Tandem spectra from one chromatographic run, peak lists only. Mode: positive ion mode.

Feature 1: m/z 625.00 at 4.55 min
{614.3469 = 24 / 613.3401 = 100 / 450.3113 = 9 / 449.3093 = 46 / 381.1901 = 9 / 351.1820 = 15 / 337.2096 = 13 / 311.1830 = 30 / 307.1513 = 10 / 301.0769 = 15 / 297.2035 = 8 / 296.2010 = 31 / 295.1881 = 8 / 294.1857 = 30 / 293.1367 = 12 / 280.0980 = 11 / 279.0943 = 58 / 273.1674 = 36 / 249.1142 = 13 / 229.1423 = 26 / 207.0678 = 13 / 205.0804 = 17 / 201.0468 = 53 / 163.0326 = 8 / 149.0241 = 16 / 140.0690 = 18 / 129.0676 = 8 / 128.0617 = 9 / 115.0543 = 9 / 114.0912 = 15 / 112.1126 = 11 / 105.0705 = 8 / 97.9693 = 22 / 96.9620 = 12 / 91.0540 = 15 / 84.9595 = 79}

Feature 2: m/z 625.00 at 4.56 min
{614.3450 = 16 / 613.3409 = 55 / 450.3145 = 15 / 449.3098 = 68 / 434.2846 = 10 / 391.2046 = 12 / 381.1883 = 13 / 351.1801 = 20 / 337.2086 = 23 / 311.1842 = 40 / 307.1530 = 12 / 301.0760 = 17 / 296.2013 = 19 / 294.1848 = 43 / 280.0974 = 10 / 279.0937 = 69 / 273.1679 = 48 / 249.1118 = 11 / 229.1410 = 27 / 219.0989 = 11 / 207.0657 = 20 / 205.0810 = 26 / 201.0474 = 71 / 163.0339 = 12 / 156.0824 = 10 / 149.0240 = 29 / 140.0690 = 23 / 121.0290 = 10 / 115.0544 = 12 / 114.0913 = 21 / 112.1121 = 10 / 105.0706 = 14 / 97.9697 = 32 / 96.9619 = 12 / 91.0545 = 20 / 84.9599 = 100}

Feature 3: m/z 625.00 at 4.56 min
{613.3400 = 21 / 523.2709 = 11 / 450.3127 = 18 / 449.3099 = 78 / 421.1121 = 13 / 399.2014 = 10 / 391.2101 = 16 / 381.1903 = 12 / 351.1812 = 25 / 337.2112 = 29 / 311.1842 = 36 / 301.0749 = 15 / 296.1999 = 11 / 294.1853 = 34 / 293.1363 = 13 / 280.0978 = 12 / 279.0934 = 68 / 273.1668 = 43 / 229.1424 = 28 / 219.1004 = 12 / 218.2135 = 11 / 207.0671 = 19 / 205.0795 = 27 / 201.0471 = 66 / 163.0342 = 13 / 156.0801 = 11 / 149.0233 = 29 / 140.0689 = 17 / 115.0533 = 11 / 114.0920 = 23 / 112.1131 = 13 / 105.0709 = 14 / 100.0772 = 12 / 97.9689 = 23 / 91.0549 = 21 / 84.9600 = 100}

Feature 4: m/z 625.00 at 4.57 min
{523.2715 = 12 / 450.3126 = 21 / 449.3099 = 100 / 436.2787 = 9 / 421.1129 = 17 / 391.2106 = 13 / 381.1898 = 12 / 351.1811 = 18 / 337.2100 = 30 / 311.1837 = 35 / 307.1537 = 10 / 301.0762 = 12 / 296.1488 = 12 / 294.1869 = 20 / 293.1368 = 11 / 280.0975 = 9 / 279.0938 = 52 / 273.1671 = 43 / 229.1430 = 23 / 219.1000 = 11 / 207.0661 = 19 / 205.0804 = 21 / 201.0474 = 53 / 156.0809 = 9 / 149.0245 = 33 / 140.0687 = 18 / 128.0623 = 11 / 121.0282 = 10 / 115.0546 = 13 / 114.0922 = 20 / 112.1129 = 14 / 105.0698 = 10 / 97.9701 = 24 / 96.9620 = 11 / 91.0547 = 16 / 84.9601 = 87}

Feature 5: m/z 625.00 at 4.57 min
{523.2748 = 8 / 450.3129 = 25 / 449.3103 = 100 / 421.1098 = 13 / 381.1897 = 8 / 365.1932 = 6 / 351.1794 = 12 / 350.2429 = 6 / 337.2101 = 17 / 337.1610 = 7 / 311.1834 = 24 / 307.1534 = 9 / 301.0780 = 11 / 294.1875 = 11 / 293.1372 = 8 / 280.0972 = 8 / 279.0941 = 41 / 273.1679 = 39 / 229.1406 = 16 / 229.0517 = 7 / 218.2118 = 6 / 207.0663 = 17 / 205.0779 = 9 / 201.0469 = 44 / 149.0241 = 31 / 140.0688 = 12 / 121.0288 = 8 / 115.0546 = 8 / 114.0915 = 11 / 112.1126 = 9 / 105.0701 = 8 / 97.9693 = 17 / 96.9612 = 8 / 91.0552 = 13 / 84.9601 = 69 / 77.0399 = 8}

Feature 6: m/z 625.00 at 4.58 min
{523.2708 = 5 / 450.3125 = 23 / 449.3098 = 100 / 421.1114 = 12 / 381.1895 = 6 / 363.0672 = 6 / 351.1822 = 9 / 350.2415 = 5 / 337.2104 = 9 / 337.1617 = 6 / 311.1831 = 16 / 309.1688 = 5 / 307.1543 = 6 / 301.0753 = 9 / 296.1468 = 9 / 294.1831 = 6 / 293.1369 = 8 / 280.0981 = 5 / 279.0939 = 29 / 273.1675 = 31 / 229.1422 = 9 / 207.0650 = 13 / 201.0471 = 30 / 193.0857 = 5 / 149.0244 = 22 / 140.0682 = 10 / 121.0291 = 8 / 115.0536 = 6 / 114.0914 = 7 / 112.1126 = 9 / 105.0710 = 6 / 100.0765 = 6 / 97.9693 = 12 / 96.9630 = 7 / 91.0552 = 9 / 84.9599 = 49}

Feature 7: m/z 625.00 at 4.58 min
{523.2723 = 6 / 479.2458 = 5 / 465.2709 = 8 / 450.3125 = 20 / 449.3100 = 100 / 421.1114 = 9 / 381.1900 = 6 / 363.1778 = 5 / 351.1788 = 9 / 350.2415 = 6 / 337.2083 = 7 / 311.1834 = 17 / 309.1693 = 7 / 307.1527 = 7 / 301.0761 = 10 / 296.1482 = 13 / 293.1363 = 7 / 280.0995 = 6 / 279.0941 = 31 / 273.1681 = 32 / 257.1066 = 6 / 251.1252 = 5 / 229.1421 = 11 / 218.2124 = 6 / 207.0662 = 13 / 201.0469 = 27 / 149.0236 = 19 / 140.0691 = 10 / 121.0293 = 6 / 114.0920 = 9 / 112.1124 = 7 / 105.0702 = 6 / 98.9628 = 6 / 97.9690 = 14 / 91.0536 = 8 / 84.9603 = 53}

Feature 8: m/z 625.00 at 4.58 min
{523.2744 = 7 / 479.2467 = 7 / 465.2684 = 11 / 450.3137 = 22 / 449.3100 = 100 / 421.1120 = 11 / 391.2256 = 8 / 351.1814 = 16 / 350.2421 = 9 / 337.1625 = 7 / 311.1825 = 19 / 307.1558 = 9 / 301.0768 = 12 / 296.1484 = 16 / 293.1378 = 10 / 280.0971 = 9 / 279.0939 = 48 / 273.1686 = 34 / 257.1084 = 8 / 229.1424 = 12 / 228.0680 = 10 / 207.0653 = 13 / 201.0465 = 41 / 149.0239 = 18 / 140.0690 = 13 / 128.0626 = 7 / 121.0281 = 8 / 115.0544 = 9 / 114.0914 = 10 / 112.1136 = 12 / 105.0704 = 9 / 97.9695 = 17 / 96.9615 = 8 / 91.0538 = 12 / 84.9600 = 61 / 77.0388 = 7}

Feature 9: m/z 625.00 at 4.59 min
{621.3861 = 12 / 523.2731 = 10 / 479.2422 = 9 / 465.2685 = 18 / 450.3125 = 20 / 449.3107 = 100 / 421.1119 = 10 / 381.1885 = 10 / 351.1784 = 17 / 350.2429 = 12 / 311.1831 = 27 / 309.1683 = 11 / 307.1527 = 11 / 301.0747 = 16 / 296.1488 = 27 / 293.1378 = 13 / 280.0975 = 11 / 279.0957 = 65 / 273.1673 = 36 / 257.1069 = 10 / 251.1260 = 11 / 229.1398 = 15 / 228.0661 = 14 / 207.0645 = 12 / 201.0465 = 50 / 149.0231 = 18 / 140.0687 = 17 / 128.0621 = 10 / 121.0281 = 13 / 114.0926 = 13 / 112.1127 = 17 / 105.0702 = 10 / 97.9692 = 24 / 96.9615 = 11 / 91.0538 = 14 / 84.9599 = 88}

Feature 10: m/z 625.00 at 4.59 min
{588.4098 = 13 / 479.2465 = 15 / 465.2678 = 24 / 450.3114 = 13 / 449.3099 = 54 / 391.2293 = 13 / 381.1884 = 12 / 365.1919 = 14 / 351.1805 = 19 / 350.2401 = 12 / 330.2073 = 19 / 311.1837 = 28 / 309.1647 = 13 / 307.1537 = 15 / 301.0768 = 19 / 296.1474 = 23 / 293.1364 = 12 / 280.0989 = 11 / 279.0945 = 65 / 273.1673 = 22 / 229.1408 = 14 / 228.0676 = 19 / 207.0658 = 14 / 201.0466 = 57 / 149.0238 = 20 / 140.0690 = 16 / 128.0627 = 13 / 121.0293 = 18 / 114.0915 = 12 / 112.1120 = 12 / 105.0717 = 12 / 100.0767 = 11 / 97.9689 = 26 / 96.9618 = 15 / 91.0547 = 15 / 84.9597 = 100}

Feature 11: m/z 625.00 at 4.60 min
{588.4100 = 19 / 523.2726 = 12 / 479.2476 = 20 / 465.2692 = 29 / 449.3110 = 30 / 421.1125 = 14 / 399.1975 = 12 / 391.2297 = 12 / 365.1945 = 14 / 351.1782 = 23 / 350.2420 = 15 / 337.1656 = 14 / 330.2074 = 31 / 311.1842 = 26 / 307.1542 = 19 / 301.0762 = 16 / 296.1472 = 23 / 282.1851 = 18 / 280.1015 = 14 / 279.0943 = 62 / 273.1661 = 16 / 229.1411 = 18 / 228.0661 = 12 / 207.0666 = 13 / 201.0469 = 59 / 149.0245 = 24 / 140.0677 = 18 / 128.0625 = 16 / 121.0285 = 23 / 115.0539 = 12 / 114.0927 = 14 / 112.1131 = 16 / 97.9696 = 31 / 96.9620 = 12 / 91.0550 = 20 / 84.9603 = 100}

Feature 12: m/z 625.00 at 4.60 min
{621.3828 = 12 / 588.4086 = 21 / 479.2476 = 26 / 465.2677 = 34 / 449.3112 = 15 / 435.2815 = 13 / 421.1125 = 14 / 399.2009 = 14 / 365.1939 = 15 / 351.1786 = 24 / 350.2417 = 14 / 337.1626 = 12 / 330.2079 = 40 / 311.1824 = 29 / 309.1685 = 17 / 307.1523 = 16 / 301.0772 = 16 / 296.1479 = 19 / 282.1851 = 21 / 279.0946 = 70 / 251.1278 = 15 / 229.1430 = 19 / 214.0872 = 16 / 207.0662 = 16 / 201.0477 = 66 / 149.0238 = 29 / 140.0681 = 20 / 121.0285 = 26 / 115.0542 = 13 / 114.0923 = 13 / 112.1123 = 15 / 107.0507 = 13 / 105.0711 = 12 / 97.9697 = 29 / 91.0546 = 21 / 84.9598 = 100}

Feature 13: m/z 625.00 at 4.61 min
{588.4113 = 22 / 479.2457 = 24 / 465.2676 = 44 / 435.2834 = 14 / 421.1130 = 17 / 413.1273 = 13 / 399.2006 = 12 / 351.1806 = 22 / 350.2408 = 13 / 337.1642 = 14 / 330.2068 = 39 / 311.1819 = 22 / 309.1668 = 12 / 307.1566 = 18 / 305.0996 = 24 / 301.0760 = 12 / 296.1482 = 20 / 282.1846 = 18 / 280.0965 = 13 / 279.0952 = 68 / 251.1265 = 16 / 229.1408 = 22 / 214.0863 = 19 / 207.0654 = 16 / 201.0472 = 64 / 193.0863 = 13 / 149.0234 = 31 / 140.0686 = 20 / 121.0289 = 34 / 115.0542 = 14 / 112.1127 = 16 / 105.0699 = 12 / 97.9690 = 26 / 96.9618 = 13 / 91.0545 = 17 / 84.9598 = 100}

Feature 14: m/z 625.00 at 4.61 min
{621.3857 = 14 / 588.4086 = 19 / 495.2799 = 13 / 479.2472 = 26 / 465.2668 = 47 / 436.2839 = 14 / 435.2825 = 17 / 421.1121 = 19 / 391.2327 = 14 / 365.1924 = 14 / 351.1799 = 20 / 350.2406 = 17 / 337.1599 = 14 / 330.2063 = 31 / 311.1832 = 26 / 309.1663 = 14 / 307.1544 = 19 / 305.1012 = 54 / 301.0765 = 16 / 296.1472 = 15 / 282.1867 = 20 / 280.0980 = 14 / 279.0947 = 68 / 251.1250 = 18 / 229.1419 = 26 / 214.0871 = 19 / 207.0657 = 16 / 201.0469 = 60 / 200.0712 = 15 / 149.0232 = 36 / 140.0691 = 21 / 121.0286 = 37 / 112.1134 = 17 / 97.9698 = 29 / 91.0549 = 21 / 84.9600 = 100}

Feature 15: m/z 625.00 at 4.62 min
{621.3845 = 15 / 588.4109 = 15 / 495.2783 = 16 / 479.2464 = 31 / 465.2671 = 50 / 435.2847 = 13 / 421.1127 = 18 / 413.1248 = 15 / 391.2298 = 13 / 351.1780 = 18 / 350.2420 = 15 / 330.2069 = 21 / 311.1829 = 24 / 309.1695 = 15 / 307.1550 = 17 / 306.1043 = 16 / 305.0998 = 100 / 301.0752 = 15 / 296.1454 = 16 / 279.0945 = 71 / 267.1573 = 11 / 251.1254 = 16 / 229.1418 = 28 / 214.0881 = 15 / 207.0661 = 19 / 201.0470 = 64 / 200.0708 = 25 / 149.0233 = 63 / 140.0693 = 20 / 121.0285 = 38 / 115.0545 = 13 / 112.1124 = 15 / 97.9691 = 27 / 96.9617 = 12 / 91.0553 = 22 / 84.9603 = 95}

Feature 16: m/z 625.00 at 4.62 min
{621.3823 = 9 / 588.4091 = 9 / 495.2791 = 9 / 479.2460 = 21 / 465.2686 = 28 / 448.2790 = 8 / 435.2814 = 7 / 421.1099 = 9 / 413.1276 = 10 / 391.2300 = 10 / 365.1937 = 8 / 351.1785 = 11 / 350.2404 = 8 / 311.1838 = 15 / 309.1680 = 8 / 307.1538 = 8 / 306.1037 = 13 / 305.1002 = 100 / 301.0750 = 9 / 296.1487 = 11 / 279.0940 = 38 / 261.1303 = 8 / 251.1265 = 10 / 229.1417 = 17 / 207.0654 = 8 / 201.0470 = 38 / 200.0714 = 20 / 149.0237 = 53 / 140.0692 = 9 / 128.0632 = 8 / 121.0290 = 25 / 114.0928 = 8 / 112.1125 = 11 / 97.9678 = 10 / 91.0542 = 11 / 84.9597 = 56}

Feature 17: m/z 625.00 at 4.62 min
{621.3801 = 8 / 588.4111 = 6 / 495.2777 = 6 / 479.2463 = 19 / 465.2681 = 17 / 448.2783 = 8 / 421.1105 = 6 / 413.1286 = 6 / 391.2306 = 8 / 365.1935 = 6 / 351.1790 = 9 / 311.1837 = 8 / 307.1543 = 6 / 306.1046 = 15 / 305.1004 = 100 / 301.0764 = 5 / 296.1476 = 8 / 280.0999 = 5 / 279.0943 = 25 / 261.1291 = 5 / 251.1268 = 6 / 229.1433 = 12 / 207.0664 = 7 / 201.0475 = 23 / 200.0714 = 19 / 149.0236 = 48 / 140.0693 = 7 / 129.0689 = 5 / 128.0636 = 5 / 121.0287 = 18 / 112.1123 = 7 / 97.9704 = 9 / 96.9612 = 5 / 91.0543 = 9 / 84.9600 = 39 / 77.0397 = 5}

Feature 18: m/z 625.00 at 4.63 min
{621.3838 = 7 / 588.4106 = 5 / 479.2466 = 15 / 465.2663 = 11 / 448.2784 = 6 / 421.1104 = 5 / 417.2737 = 4 / 391.2299 = 7 / 365.1934 = 6 / 351.1785 = 7 / 311.1842 = 5 / 307.1532 = 4 / 306.1033 = 13 / 305.1002 = 100 / 301.0750 = 4 / 296.1489 = 7 / 293.1387 = 4 / 279.0941 = 20 / 267.1582 = 3 / 261.1317 = 4 / 251.1263 = 4 / 229.1413 = 9 / 207.0655 = 6 / 201.0475 = 19 / 200.0711 = 19 / 156.0800 = 4 / 149.0234 = 46 / 140.0692 = 6 / 121.0290 = 15 / 119.0855 = 3 / 115.0552 = 5 / 112.1117 = 5 / 97.9696 = 9 / 96.9615 = 4 / 91.0540 = 8 / 84.9601 = 31}

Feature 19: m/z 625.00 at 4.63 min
{621.3836 = 5 / 588.4095 = 4 / 566.2562 = 4 / 479.2459 = 12 / 465.2674 = 12 / 448.2780 = 5 / 421.1109 = 4 / 391.2303 = 5 / 365.1938 = 5 / 351.1794 = 5 / 311.1825 = 3 / 307.1556 = 3 / 306.1036 = 15 / 305.0999 = 100 / 301.0767 = 3 / 296.1483 = 4 / 279.0935 = 14 / 229.1407 = 7 / 207.0674 = 6 / 201.0765 = 3 / 201.0468 = 14 / 200.0711 = 19 / 171.0808 = 3 / 156.0805 = 4 / 150.0273 = 3 / 149.0235 = 48 / 140.0694 = 5 / 135.0818 = 4 / 128.0626 = 4 / 121.0286 = 17 / 115.0541 = 4 / 112.1121 = 6 / 97.9692 = 6 / 96.9611 = 4 / 91.0541 = 6 / 84.9599 = 25}

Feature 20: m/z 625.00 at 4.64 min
{621.3826 = 4 / 479.2473 = 8 / 466.2717 = 3 / 465.2674 = 14 / 448.2820 = 4 / 421.1099 = 3 / 391.2315 = 5 / 365.1934 = 5 / 351.1791 = 4 / 306.1040 = 13 / 305.1002 = 100 / 279.0945 = 15 / 267.1551 = 3 / 229.1413 = 5 / 217.0857 = 3 / 207.0657 = 6 / 201.0476 = 14 / 200.0720 = 18 / 189.0910 = 4 / 171.0801 = 3 / 161.0591 = 4 / 156.0799 = 4 / 150.0280 = 4 / 149.0237 = 45 / 140.0678 = 5 / 135.0815 = 3 / 128.0612 = 3 / 121.0287 = 17 / 115.0550 = 4 / 112.1125 = 5 / 107.0490 = 3 / 105.0704 = 3 / 97.9691 = 7 / 91.0544 = 5 / 84.9599 = 24}

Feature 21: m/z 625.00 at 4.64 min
{621.3823 = 4 / 479.2485 = 6 / 466.2689 = 3 / 465.2683 = 16 / 421.1086 = 4 / 391.2309 = 5 / 365.1931 = 4 / 351.1784 = 4 / 321.0728 = 3 / 307.1531 = 3 / 306.1042 = 15 / 305.1000 = 100 / 301.0752 = 4 / 279.0941 = 18 / 267.1587 = 3 / 229.1412 = 5 / 217.0875 = 4 / 207.0653 = 5 / 201.0465 = 14 / 200.0714 = 16 / 189.0901 = 4 / 171.0819 = 3 / 161.0618 = 4 / 156.0830 = 3 / 149.0238 = 49 / 140.0680 = 4 / 128.0620 = 4 / 121.0287 = 24 / 115.0551 = 3 / 112.1127 = 5 / 107.0500 = 4 / 105.0696 = 3 / 97.9694 = 7 / 91.0550 = 5 / 84.9602 = 23}

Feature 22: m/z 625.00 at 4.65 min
{621.3849 = 5 / 479.2472 = 4 / 465.2660 = 13 / 421.1122 = 5 / 391.2299 = 4 / 351.1810 = 3 / 321.0716 = 3 / 306.1043 = 14 / 305.1001 = 100 / 299.0901 = 4 / 279.0941 = 14 / 267.1577 = 5 / 247.0581 = 3 / 229.1428 = 5 / 217.0865 = 4 / 213.0888 = 4 / 207.0664 = 5 / 201.0476 = 12 / 200.0706 = 14 / 189.0922 = 5 / 171.0806 = 4 / 161.0606 = 3 / 150.0272 = 4 / 149.0238 = 49 / 128.0621 = 4 / 121.0288 = 21 / 115.0545 = 3 / 112.1126 = 4 / 107.0501 = 4 / 97.9695 = 5 / 91.0547 = 5 / 84.9601 = 20}

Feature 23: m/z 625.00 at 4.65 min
{621.3835 = 4 / 479.2475 = 4 / 465.2670 = 10 / 421.1103 = 4 / 391.2290 = 4 / 351.1785 = 4 / 306.1034 = 13 / 305.1001 = 100 / 279.0942 = 12 / 267.1575 = 6 / 229.1425 = 5 / 217.0850 = 3 / 213.0903 = 3 / 207.0648 = 5 / 201.0469 = 11 / 200.0708 = 11 / 189.0924 = 4 / 171.0816 = 3 / 161.0598 = 3 / 150.0269 = 4 / 149.0235 = 49 / 128.0631 = 3 / 121.0285 = 18 / 115.0551 = 3 / 107.0492 = 3 / 97.9691 = 4 / 91.0543 = 5 / 84.9599 = 16}

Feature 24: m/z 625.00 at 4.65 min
{621.3837 = 3 / 465.2668 = 8 / 421.1101 = 4 / 391.2311 = 4 / 306.1041 = 15 / 305.1003 = 100 / 279.0936 = 9 / 267.1571 = 5 / 247.0584 = 3 / 207.0668 = 4 / 201.0469 = 9 / 200.0707 = 10 / 189.0918 = 3 / 161.0602 = 3 / 150.0268 = 4 / 149.0237 = 52 / 121.0286 = 13 / 112.1124 = 3 / 97.9700 = 4 / 91.0544 = 4 / 84.9602 = 14}

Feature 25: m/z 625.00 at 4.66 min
{465.2670 = 7 / 421.1085 = 4 / 306.1035 = 14 / 305.0999 = 100 / 279.0935 = 9 / 267.1571 = 5 / 207.0660 = 5 / 201.0470 = 8 / 200.0712 = 10 / 150.0269 = 4 / 149.0236 = 55 / 121.0286 = 10 / 97.9691 = 4 / 91.0540 = 3 / 84.9598 = 13}

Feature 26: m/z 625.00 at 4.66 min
{465.2677 = 8 / 306.1037 = 15 / 305.1001 = 100 / 279.0948 = 8 / 267.1576 = 5 / 207.0660 = 5 / 201.0468 = 7 / 200.0708 = 9 / 150.0270 = 3 / 149.0237 = 52 / 121.0288 = 7 / 97.9697 = 3 / 91.0541 = 3 / 84.9601 = 11}

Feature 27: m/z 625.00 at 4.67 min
{479.2462 = 3 / 465.2666 = 10 / 306.1035 = 15 / 305.1002 = 100 / 279.0944 = 9 / 267.1556 = 4 / 207.0662 = 5 / 201.0471 = 9 / 200.0714 = 9 / 161.0603 = 3 / 150.0269 = 4 / 149.0236 = 50 / 133.0870 = 3 / 121.0284 = 6 / 97.9686 = 3 / 91.0545 = 3 / 84.9597 = 12}

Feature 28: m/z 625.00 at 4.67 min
{562.3943 = 3 / 525.2882 = 3 / 479.2456 = 5 / 465.2679 = 16 / 421.1119 = 4 / 391.2315 = 4 / 365.1937 = 3 / 340.1776 = 3 / 306.1034 = 14 / 305.1000 = 100 / 279.0936 = 10 / 267.1576 = 5 / 247.0580 = 5 / 207.0670 = 6 / 201.0473 = 9 / 200.0708 = 10 / 161.0603 = 3 / 150.0274 = 4 / 149.0235 = 49 / 133.0861 = 5 / 121.0291 = 5 / 97.9691 = 4 / 91.0540 = 4 / 84.9600 = 16}

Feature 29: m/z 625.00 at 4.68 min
{562.3948 = 4 / 525.2899 = 4 / 479.2463 = 7 / 466.2714 = 3 / 465.2663 = 19 / 391.2299 = 4 / 365.1925 = 4 / 351.1795 = 3 / 340.1767 = 5 / 306.1036 = 13 / 305.0999 = 100 / 279.0939 = 10 / 267.1558 = 4 / 247.0575 = 6 / 207.0660 = 6 / 201.0470 = 9 / 200.0709 = 9 / 161.0592 = 4 / 150.0280 = 3 / 149.0237 = 46 / 133.0861 = 5 / 121.0289 = 5 / 112.1117 = 3 / 97.9691 = 6 / 91.0547 = 6 / 84.9603 = 19}

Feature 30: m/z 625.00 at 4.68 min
{621.3860 = 4 / 562.3939 = 6 / 525.2905 = 4 / 501.2282 = 4 / 481.2588 = 3 / 479.2470 = 9 / 466.2711 = 4 / 465.2670 = 23 / 391.2294 = 4 / 365.1935 = 6 / 351.1785 = 3 / 337.1630 = 3 / 324.1773 = 3 / 317.1948 = 4 / 306.1035 = 14 / 305.0998 = 100 / 301.0760 = 3 / 280.0970 = 3 / 279.0944 = 17 / 267.1560 = 4 / 247.0581 = 10 / 207.0660 = 7 / 201.0468 = 16 / 200.0717 = 6 / 161.0601 = 5 / 150.0276 = 4 / 149.0237 = 51 / 140.0684 = 4 / 133.0867 = 4 / 121.0280 = 4 / 114.0924 = 3 / 112.1120 = 3 / 97.9688 = 6 / 91.0543 = 6 / 84.9599 = 25}

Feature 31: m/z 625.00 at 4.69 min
{621.3846 = 3 / 562.3934 = 12 / 501.2298 = 4 / 490.8269 = 3 / 479.2461 = 11 / 466.2714 = 4 / 465.2668 = 22 / 391.2304 = 4 / 365.1940 = 7 / 351.1785 = 4 / 324.1789 = 4 / 317.1936 = 5 / 307.1533 = 4 / 306.1035 = 14 / 305.1001 = 100 / 301.0774 = 4 / 293.1386 = 3 / 280.0976 = 3 / 279.0933 = 17 / 247.0582 = 13 / 224.1445 = 3 / 207.0653 = 7 / 201.0474 = 16 / 200.0706 = 4 / 177.1057 = 5 / 161.0602 = 5 / 150.0271 = 4 / 149.0235 = 48 / 140.0693 = 5 / 133.0878 = 3 / 121.0269 = 3 / 112.1121 = 3 / 105.0711 = 4 / 97.9687 = 6 / 91.0546 = 8 / 84.9603 = 27}

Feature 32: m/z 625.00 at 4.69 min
{563.3983 = 4 / 562.3936 = 14 / 559.1440 = 3 / 501.2288 = 3 / 490.8253 = 3 / 479.2457 = 12 / 466.2713 = 4 / 465.2653 = 19 / 391.2306 = 4 / 365.1939 = 7 / 351.1784 = 4 / 324.1776 = 4 / 317.1944 = 5 / 306.1037 = 13 / 305.1000 = 100 / 301.0765 = 3 / 279.0935 = 16 / 247.0578 = 15 / 224.1443 = 4 / 207.0654 = 6 / 201.0470 = 16 / 200.0709 = 4 / 177.1032 = 5 / 161.0597 = 9 / 150.0274 = 4 / 149.0236 = 51 / 140.0673 = 4 / 121.0285 = 4 / 115.0556 = 3 / 114.0925 = 3 / 112.1123 = 3 / 97.9685 = 6 / 96.9612 = 3 / 91.0547 = 9 / 84.9600 = 26}

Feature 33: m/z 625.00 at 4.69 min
{563.3956 = 5 / 562.3935 = 17 / 559.1425 = 4 / 501.2305 = 4 / 490.8273 = 3 / 479.2461 = 9 / 466.2678 = 4 / 465.2660 = 19 / 391.2301 = 4 / 365.1939 = 5 / 317.1941 = 6 / 307.1515 = 3 / 306.1037 = 14 / 305.0999 = 100 / 279.0938 = 14 / 247.0584 = 15 / 207.0653 = 6 / 201.0477 = 14 / 177.1029 = 5 / 161.0591 = 8 / 150.0274 = 3 / 149.0237 = 50 / 140.0688 = 4 / 121.0278 = 4 / 114.0915 = 3 / 112.1128 = 4 / 97.9686 = 6 / 91.0542 = 8 / 84.9598 = 24}

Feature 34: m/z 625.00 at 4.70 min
{563.3972 = 3 / 562.3943 = 15 / 559.1450 = 4 / 479.2479 = 8 / 466.2714 = 4 / 465.2670 = 20 / 365.1942 = 5 / 317.1941 = 5 / 306.1036 = 14 / 305.1000 = 100 / 279.0941 = 13 / 247.0577 = 16 / 207.0667 = 5 / 201.0464 = 12 / 177.1026 = 5 / 161.0602 = 9 / 150.0273 = 3 / 149.0235 = 49 / 140.0681 = 4 / 121.0285 = 4 / 112.1130 = 3 / 97.9694 = 4 / 96.9615 = 3 / 91.0545 = 8 / 84.9599 = 20}

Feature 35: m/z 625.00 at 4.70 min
{563.3962 = 3 / 562.3932 = 11 / 559.1450 = 3 / 479.2461 = 5 / 466.2714 = 3 / 465.2657 = 19 / 365.1948 = 5 / 317.1935 = 5 / 306.1041 = 14 / 305.0999 = 100 / 279.0937 = 11 / 247.0578 = 16 / 207.0660 = 5 / 201.0466 = 11 / 200.0708 = 3 / 177.1037 = 5 / 161.0597 = 10 / 150.0273 = 4 / 149.0234 = 51 / 121.0279 = 4 / 97.9695 = 5 / 91.0547 = 8 / 84.9601 = 18}

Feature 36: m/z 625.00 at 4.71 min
{562.3934 = 7 / 479.2454 = 4 / 465.2674 = 13 / 365.1936 = 4 / 317.1945 = 4 / 306.1043 = 14 / 305.1001 = 100 / 279.0942 = 10 / 247.0583 = 15 / 207.0653 = 5 / 201.0472 = 10 / 200.0705 = 4 / 177.1027 = 5 / 161.0590 = 7 / 150.0269 = 4 / 149.0237 = 51 / 121.0287 = 5 / 97.9692 = 4 / 91.0542 = 5 / 84.9601 = 15}

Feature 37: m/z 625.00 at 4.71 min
{562.3937 = 5 / 479.2470 = 3 / 465.2674 = 10 / 365.1930 = 3 / 317.1942 = 4 / 306.1038 = 14 / 305.1003 = 100 / 279.0949 = 9 / 247.0584 = 16 / 207.0667 = 5 / 201.0473 = 9 / 200.0711 = 6 / 177.1024 = 6 / 161.0577 = 5 / 150.0271 = 4 / 149.0237 = 52 / 121.0282 = 4 / 97.9693 = 3 / 91.0548 = 5 / 84.9600 = 14}

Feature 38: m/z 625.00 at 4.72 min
{562.3918 = 4 / 465.2680 = 7 / 365.1945 = 4 / 317.1942 = 4 / 306.1041 = 15 / 305.1000 = 100 / 279.0949 = 9 / 247.0577 = 16 / 207.0657 = 5 / 201.0474 = 8 / 200.0713 = 8 / 177.1027 = 6 / 161.0588 = 5 / 150.0277 = 5 / 149.0235 = 56 / 121.0285 = 5 / 97.9695 = 4 / 91.0541 = 3 / 84.9598 = 14}

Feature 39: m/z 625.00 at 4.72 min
{562.3939 = 4 / 465.2682 = 5 / 365.1935 = 4 / 317.1956 = 4 / 306.1039 = 14 / 305.1001 = 100 / 279.0943 = 10 / 247.0584 = 16 / 207.0660 = 6 / 201.0471 = 8 / 200.0712 = 11 / 177.1029 = 6 / 161.0590 = 3 / 150.0268 = 4 / 149.0236 = 53 / 121.0292 = 5 / 97.9692 = 3 / 91.0547 = 3 / 84.9599 = 13}

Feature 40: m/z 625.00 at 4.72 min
{562.3941 = 4 / 365.1946 = 4 / 317.1945 = 4 / 306.1035 = 14 / 305.0998 = 100 / 279.0935 = 9 / 247.0580 = 16 / 207.0653 = 6 / 201.0479 = 9 / 200.0713 = 12 / 177.1031 = 6 / 161.0595 = 3 / 150.0277 = 4 / 149.0236 = 52 / 121.0291 = 5 / 97.9697 = 3 / 91.0548 = 4 / 84.9602 = 14}

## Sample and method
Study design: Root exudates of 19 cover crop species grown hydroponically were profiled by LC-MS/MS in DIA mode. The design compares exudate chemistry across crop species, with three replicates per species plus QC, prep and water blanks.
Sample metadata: run type: pooled QC; method: UPLC T3 column, positive mode, Q-TOF DIA
Dataset: CoverCrop RootExudates LCMS/MS DIA
Keywords: cover crops, root exudates
